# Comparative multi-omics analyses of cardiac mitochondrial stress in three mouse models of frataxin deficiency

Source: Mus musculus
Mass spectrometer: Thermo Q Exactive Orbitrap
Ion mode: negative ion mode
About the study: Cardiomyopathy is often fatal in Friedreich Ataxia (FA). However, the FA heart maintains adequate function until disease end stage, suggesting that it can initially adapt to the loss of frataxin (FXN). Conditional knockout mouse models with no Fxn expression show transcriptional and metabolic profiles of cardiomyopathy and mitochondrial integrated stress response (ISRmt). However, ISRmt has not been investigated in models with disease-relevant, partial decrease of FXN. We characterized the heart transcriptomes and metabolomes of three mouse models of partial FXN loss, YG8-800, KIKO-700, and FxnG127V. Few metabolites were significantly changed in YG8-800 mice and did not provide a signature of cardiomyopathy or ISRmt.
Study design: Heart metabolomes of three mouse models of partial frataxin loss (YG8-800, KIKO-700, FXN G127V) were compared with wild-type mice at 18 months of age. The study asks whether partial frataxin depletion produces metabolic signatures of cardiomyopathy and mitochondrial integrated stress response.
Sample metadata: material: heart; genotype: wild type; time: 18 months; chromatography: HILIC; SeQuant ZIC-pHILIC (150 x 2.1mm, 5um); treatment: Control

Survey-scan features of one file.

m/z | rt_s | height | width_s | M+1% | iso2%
129.019 | 577 | 2.6e6 | 44 | - | -
208.935 | 577 | 5.6e5 | 22 | - | -
89.024 | 579 | 7.6e6 | 6 | - | -
252.066 | 580 | 2.0e6 | 10 | 8 | 4
88.040 | 581 | 1.9e6 | 5 | - | -
215.033 | 581 | 1.4e6 | 12 | 7 | 34
784.150 | 581 | 1.4e6 | 11 | 33 | 8
242.052 | 582 | 4.0e5 | 11 | 9 | -
155.002 | 585 | 1.1e6 | 32 | - | -
88.040 | 586 | 1.0e7 | 5 | - | -
239.115 | 586 | 2.0e6 | 9 | 10 | -
179.056 | 586 | 8.6e5 | 34 | 7 | -
348.087 | 586 | 4.8e5 | 9 | 13 | 4
283.113 | 587 | 1.9e6 | 24 | 8 | 1
139.984 | 587 | 1.2e6 | 10 | - | -
135.030 | 587 | 5.1e5 | 14 | - | -
211.039 | 587 | 4.4e5 | 10 | 5 | -
130.051 | 590 | 1.8e6 | 7 | 6 | -
316.116 | 591 | 4.1e6 | 10 | 11 | 2
131.065 | 591 | 2.9e6 | 6 | - | -
89.044 | 591 | 8.7e5 | 7 | - | -
242.080 | 591 | 8.0e5 | 11 | 8 | -
117.019 | 591 | 5.6e5 | 108 | - | -
105.019 | 592 | 3.9e6 | 10 | 4 | 1
387.165 | 592 | 2.0e6 | 11 | 13 | 2
212.065 | 592 | 5.9e5 | 28 | - | -
310.126 | 593 | 7.6e5 | 17 | 11 | -
130.057 | 593 | 6.6e5 | 7 | - | -
75.009 | 593 | 6.5e5 | 12 | - | -
131.046 | 593 | 4.9e5 | 11 | 6 | -
206.030 | 593 | 4.8e5 | 18 | 9 | -
88.040 | 594 | 5.5e7 | 14 | 0 | -
131.059 | 594 | 1.0e6 | 7 | 5 | -
302.055 | 594 | 6.1e5 | 11 | 10 | -
228.064 | 594 | 4.4e5 | 9 | 7 | -
209.030 | 594 | 4.2e5 | 36 | 9 | -
130.062 | 596 | 1.0e8 | 12 | 0 | -
261.131 | 596 | 8.8e6 | 11 | 9 | 1
392.201 | 596 | 2.8e6 | 8 | 12 | -
89.044 | 596 | 1.9e6 | 13 | 12 | -
654.340 | 596 | 8.3e5 | 11 | 25 | 6
166.039 | 596 | 4.6e5 | 14 | - | -
523.270 | 596 | 4.6e5 | 11 | 19 | -
131.065 | 597 | 4.6e6 | 8 | 2 | -
131.059 | 597 | 1.1e6 | 6 | 4 | -
785.409 | 597 | 5.4e5 | 12 | 33 | 6
117.019 | 597 | 5.2e5 | 6 | - | -
128.035 | 598 | 1.1e6 | 41 | - | -
130.058 | 598 | 5.9e5 | 6 | - | -
112.052 | 599 | 6.0e6 | 46 | 4 | -
118.051 | 603 | 2.7e7 | 11 | 4 | 1
154.062 | 604 | 3.7e7 | 10 | 7 | 1
151.015 | 604 | 1.8e6 | 63 | - | -
298.114 | 604 | 1.4e6 | 10 | 9 | -
125.018 | 604 | 9.6e5 | 11 | 4 | -
228.081 | 604 | 6.7e5 | 11 | 10 | 5
126.031 | 604 | 5.3e5 | 81 | - | -
155.059 | 604 | 4.1e5 | 10 | - | -
128.035 | 605 | 1.2e6 | 12 | - | -
309.132 | 605 | 8.3e5 | 8 | 11 | -
334.126 | 605 | 7.4e5 | 10 | 15 | -
147.030 | 606 | 1.3e6 | 61 | 6 | -
122.976 | 606 | 5.7e5 | 59 | - | -
307.114 | 606 | 4.6e5 | 7 | - | -
215.033 | 609 | 1.9e6 | 8 | 6 | 33
226.996 | 609 | 6.3e5 | 10 | 6 | 28
117.019 | 609 | 6.0e5 | 17 | - | -
279.077 | 610 | 6.3e5 | 8 | 10 | 4
297.972 | 611 | 4.8e5 | 7 | - | -
304.071 | 611 | 4.3e5 | 8 | 8 | -
287.052 | 612 | 5.8e5 | 10 | 10 | -
245.043 | 614 | 6.6e6 | 11 | 7 | 2
88.004 | 616 | 7.5e5 | 19 | - | -
108.012 | 617 | 1.3e6 | 10 | - | -
79.957 | 618 | 1.5e6 | 6 | - | -
126.011 | 620 | 2.2e6 | 6 | - | -
292.036 | 620 | 1.3e6 | 14 | 8 | 4
124.043 | 621 | 1.3e6 | 7 | - | -
206.010 | 621 | 4.3e5 | 22 | - | -
167.021 | 622 | 1.3e6 | 17 | - | -
165.040 | 622 | 1.0e6 | 20 | - | -
123.971 | 623 | 1.7e6 | 13 | - | -
124.001 | 623 | 1.2e6 | 8 | - | -
124.002 | 624 | 3.0e6 | 9 | - | -
123.999 | 624 | 6.7e5 | 11 | - | -
75.009 | 624 | 6.6e5 | 12 | - | -
249.022 | 625 | 9.4e7 | 11 | 4 | 9
499.051 | 625 | 1.3e7 | 9 | 13 | 17
135.030 | 625 | 8.6e6 | 14 | 5 | -
79.957 | 625 | 3.7e6 | 11 | - | -
874.095 | 625 | 1.7e6 | 9 | 39 | 40
999.109 | 625 | 8.1e5 | 9 | - | -
250.020 | 625 | 7.5e5 | 12 | - | -
124.007 | 627 | 6.0e8 | 13 | 0 | 5
125.010 | 627 | 1.3e7 | 13 | - | -
624.066 | 627 | 4.7e6 | 8 | 15 | 24
125.007 | 627 | 4.3e6 | 13 | 4 | 15
749.080 | 627 | 2.9e6 | 9 | 21 | 32
128.035 | 627 | 1.9e6 | 11 | - | -
374.036 | 627 | 1.2e6 | 9 | - | -
125.004 | 628 | 2.0e6 | 14 | 9 | 32
124.013 | 629 | 3.5e6 | 12 | - | -
124.014 | 629 | 1.1e6 | 13 | - | -
124.015 | 629 | 8.3e5 | 13 | - | -
124.023 | 629 | 6.0e5 | 12 | - | -
146.065 | 631 | 7.7e6 | 11 | 11 | -
127.051 | 631 | 3.7e6 | 11 | 6 | -
270.076 | 631 | 2.0e6 | 12 | 8 | 4
129.019 | 631 | 1.2e6 | 19 | - | -
145.062 | 632 | 1.4e8 | 11 | 0 | 1
79.957 | 632 | 1.8e6 | 7 | - | -
146.059 | 632 | 1.1e6 | 11 | 6 | -
291.131 | 632 | 9.0e5 | 8 | 9 | -
119.976 | 632 | 7.8e5 | 20 | - | -
179.056 | 634 | 8.6e5 | 9 | 6 | -
378.097 | 635 | 9.9e5 | 11 | - | -
145.056 | 635 | 9.5e5 | 7 | - | -
503.112 | 635 | 6.6e5 | 7 | 17 | 11
507.089 | 636 | 6.9e5 | 8 | 19 | 13
415.103 | 636 | 4.1e5 | 8 | 15 | -
155.002 | 637 | 1.3e6 | 49 | - | -
271.004 | 637 | 1.2e6 | 11 | 4 | 8
382.075 | 637 | 1.2e6 | 10 | 14 | 8
468.139 | 641 | 6.3e5 | 12 | 19 | -
110.976 | 642 | 1.2e6 | 10 | - | -
312.999 | 642 | 5.6e5 | 11 | 10 | 13
80.965 | 643 | 4.8e5 | 10 | - | -
166.029 | 644 | 4.7e5 | 13 | 6 | -
96.970 | 646 | 3.8e6 | 7 | - | -
226.996 | 646 | 1.2e6 | 22 | 6 | 31
134.895 | 646 | 8.9e5 | 23 | - | -
130.957 | 647 | 7.2e5 | 7 | - | -
276.979 | 647 | 6.7e5 | 8 | - | -
308.099 | 647 | 6.6e5 | 13 | 11 | -
173.009 | 647 | 6.6e5 | 23 | - | -
242.034 | 647 | 6.1e5 | 9 | 6 | -
126.020 | 647 | 4.1e5 | 21 | - | -
379.101 | 648 | 3.1e6 | 6 | 12 | 34
572.080 | 648 | 1.7e6 | 10 | 20 | 5
113.036 | 648 | 1.5e6 | 8 | 5 | -
114.020 | 648 | 9.1e5 | 11 | - | -
787.117 | 648 | 4.1e5 | 14 | 29 | 10
131.046 | 649 | 2.0e7 | 8 | 5 | -
199.001 | 649 | 2.6e6 | 10 | 4 | -
179.056 | 649 | 1.2e6 | 11 | 7 | -
166.975 | 649 | 8.1e5 | 10 | - | -
167.023 | 649 | 5.8e5 | 6 | - | -
143.046 | 649 | 4.2e5 | 17 | - | -
210.931 | 651 | 1.5e6 | 13 | - | -
225.099 | 651 | 8.7e5 | 10 | 10 | -
74.025 | 651 | 6.7e5 | 16 | - | -
116.047 | 651 | 4.2e5 | 8 | - | -
208.935 | 652 | 3.4e6 | 13 | - | -
161.057 | 652 | 1.2e6 | 10 | 6 | -
154.062 | 652 | 9.3e5 | 12 | 7 | -
331.072 | 652 | 5.5e5 | 13 | 10 | -
104.035 | 653 | 8.8e6 | 5 | - | -
698.079 | 653 | 6.8e6 | 10 | 24 | 36
96.970 | 653 | 6.0e6 | 11 | 1 | 34
540.054 | 653 | 5.0e6 | 10 | 17 | 2
377.086 | 653 | 4.9e6 | 12 | 12 | 31
195.051 | 653 | 3.7e6 | 12 | 7 | 2
576.031 | 653 | 2.8e6 | 10 | 16 | 32
211.001 | 653 | 1.0e6 | 8 | 6 | -
993.656 | 653 | 6.8e5 | 10 | 94 | -
321.130 | 653 | 5.8e5 | 10 | 15 | -
214.049 | 654 | 7.8e6 | 8 | 5 | 2
662.102 | 654 | 6.1e6 | 13 | 24 | 5
130.062 | 654 | 1.2e6 | 8 | - | -
148.062 | 654 | 5.1e5 | 8 | - | -
662.603 | 654 | 4.4e5 | 11 | 12 | -
125.001 | 655 | 9.2e5 | 8 | - | -
174.088 | 656 | 1.2e7 | 6 | 6 | -
89.024 | 656 | 6.4e6 | 12 | - | -
88.004 | 656 | 1.1e6 | 33 | - | -
117.019 | 656 | 8.8e5 | 53 | 6 | -
105.039 | 656 | 5.6e5 | 8 | - | -
306.077 | 656 | 5.1e5 | 14 | 15 | -
140.012 | 656 | 3.9e5 | 7 | - | -
165.040 | 658 | 5.3e6 | 11 | 5 | -
129.019 | 658 | 3.6e6 | 23 | - | -
131.083 | 658 | 2.8e6 | 16 | 5 | -
210.065 | 658 | 2.0e6 | 10 | 7 | 38
318.076 | 658 | 5.0e5 | 7 | 19 | -
75.009 | 659 | 7.5e5 | 40 | - | -
254.015 | 660 | 5.0e5 | 8 | 7 | 93
305.045 | 661 | 8.7e5 | 17 | 11 | 4
424.033 | 661 | 5.8e5 | 18 | 14 | -
89.024 | 664 | 5.7e6 | 12 | - | -
149.994 | 664 | 4.2e6 | 256 | - | -
521.151 | 664 | 8.5e5 | 8 | 18 | 4
272.045 | 667 | 5.9e5 | 16 | 9 | 4
124.007 | 670 | 5.2e6 | 5 | 2 | 4
88.040 | 670 | 1.8e6 | 6 | 3 | -
130.062 | 670 | 1.5e6 | 4 | - | -
88.004 | 670 | 9.3e5 | 20 | - | -
471.070 | 670 | 9.2e5 | 6 | 16 | -
96.970 | 670 | 6.5e5 | 4 | - | -
116.035 | 670 | 4.1e5 | 30 | - | -
346.056 | 671 | 1.3e8 | 12 | 11 | 2
